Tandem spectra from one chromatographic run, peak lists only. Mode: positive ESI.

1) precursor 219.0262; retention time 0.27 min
84.042 (18.7%)
116.984 (9.0%)
119.018 (10.1%)
122.033 (9.4%)
126.033 (14.0%)
126.090 (9.0%)
137.035 (10.4%)
144.099 (9.7%)
167.062 (11.5%)
173.100 (9.0%)
175.042 (15.5%)
175.086 (9.7%)
184.096 (10.1%)
185.081 (53.2%)
186.086 (100.0%)
191.073 (9.7%)
202.092 (11.5%)
208.058 (12.2%)

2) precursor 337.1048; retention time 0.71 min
136.956 (6.9%)
147.042 (7.4%)
166.946 (14.5%)
186.971 (4.7%)
217.956 (7.1%)
218.991 (5.0%)
232.047 (6.6%)
243.042 (5.8%)
257.991 (5.0%)
267.022 (5.5%)
290.910 (8.7%)
293.710 (6.3%)
294.986 (5.3%)
306.838 (6.9%)
319.158 (5.8%)
324.976 (6.3%)
328.022 (9.2%)
337.104 (100.0%)

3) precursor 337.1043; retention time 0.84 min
147.043 (9.7%)
148.048 (10.8%)
151.078 (9.0%)
188.964 (7.5%)
215.206 (7.5%)
230.933 (8.2%)
241.101 (9.0%)
241.236 (7.5%)
242.960 (10.4%)
266.999 (6.5%)
286.914 (7.9%)
318.165 (8.2%)
318.968 (10.0%)
328.392 (11.1%)
331.095 (9.0%)
331.862 (9.3%)
332.920 (9.0%)
337.103 (100.0%)

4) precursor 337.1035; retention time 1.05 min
102.949 (8.2%)
138.054 (5.9%)
177.054 (12.7%)
192.878 (12.1%)
201.020 (5.6%)
207.026 (8.8%)
211.015 (10.5%)
212.986 (6.5%)
231.936 (6.2%)
256.061 (10.8%)
260.041 (5.6%)
270.973 (8.2%)
272.969 (6.9%)
307.005 (8.2%)
314.922 (6.2%)
323.181 (6.9%)
324.060 (8.8%)
337.104 (100.0%)

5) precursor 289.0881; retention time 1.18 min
121.016 (10.0%)
127.040 (25.4%)
130.051 (11.9%)
146.972 (10.4%)
164.958 (10.0%)
167.870 (10.8%)
177.068 (11.5%)
207.039 (11.2%)
213.978 (12.3%)
231.047 (15.4%)
236.048 (11.2%)
241.048 (11.2%)
243.046 (10.4%)
244.048 (10.8%)
250.974 (11.9%)
263.925 (12.3%)
273.074 (15.0%)
289.088 (100.0%)

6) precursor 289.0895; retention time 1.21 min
85.025 (13.3%)
144.961 (15.1%)
147.047 (33.9%)
155.104 (20.2%)
155.974 (15.1%)
179.989 (15.6%)
185.164 (16.5%)
205.957 (12.4%)
206.031 (14.7%)
212.998 (12.4%)
231.072 (12.4%)
243.049 (37.6%)
247.029 (12.4%)
254.044 (13.8%)
274.890 (14.2%)
284.172 (12.8%)
285.009 (17.4%)
289.087 (100.0%)

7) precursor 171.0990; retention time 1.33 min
102.932 (6.4%)
125.092 (6.1%)
125.973 (5.6%)
148.015 (5.3%)
148.976 (5.0%)
153.126 (4.5%)
167.960 (4.2%)
171.099 (100.0%)

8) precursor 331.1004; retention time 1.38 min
130.942 (6.2%)
147.049 (11.6%)
149.054 (7.2%)
329.127 (12.7%)
331.101 (100.0%)

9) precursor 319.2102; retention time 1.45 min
131.087 (10.9%)
147.051 (8.9%)
153.070 (6.9%)
171.098 (100.0%)
172.100 (7.2%)
173.011 (5.6%)
173.094 (5.6%)
173.972 (8.6%)
174.967 (8.9%)
176.095 (14.8%)
186.935 (8.6%)
269.134 (11.2%)
300.988 (7.9%)
301.048 (6.2%)
302.073 (8.2%)
317.236 (13.5%)

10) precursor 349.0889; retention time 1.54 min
81.028 (12.2%)
85.028 (8.9%)
109.024 (16.3%)
174.959 (8.9%)
180.976 (8.9%)
187.037 (5.3%)
187.077 (7.7%)
221.046 (9.4%)
233.071 (7.3%)
235.030 (7.3%)
259.984 (9.4%)
261.160 (4.5%)
290.022 (11.8%)
342.865 (7.3%)
347.112 (7.7%)
349.092 (100.0%)

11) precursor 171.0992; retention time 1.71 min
127.949 (3.7%)
132.003 (7.3%)
139.017 (10.1%)
140.956 (6.7%)
171.099 (100.0%)

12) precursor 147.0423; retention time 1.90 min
94.936 (5.7%)
119.050 (16.3%)
119.946 (4.7%)
132.025 (11.3%)
144.010 (5.3%)
147.044 (100.0%)

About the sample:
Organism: Citrus medica
Acquired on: maXis 4G
Preparation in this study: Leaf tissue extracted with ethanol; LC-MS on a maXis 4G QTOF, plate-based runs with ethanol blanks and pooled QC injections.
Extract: ethanol
Material: leaf
Strain: Citron
Data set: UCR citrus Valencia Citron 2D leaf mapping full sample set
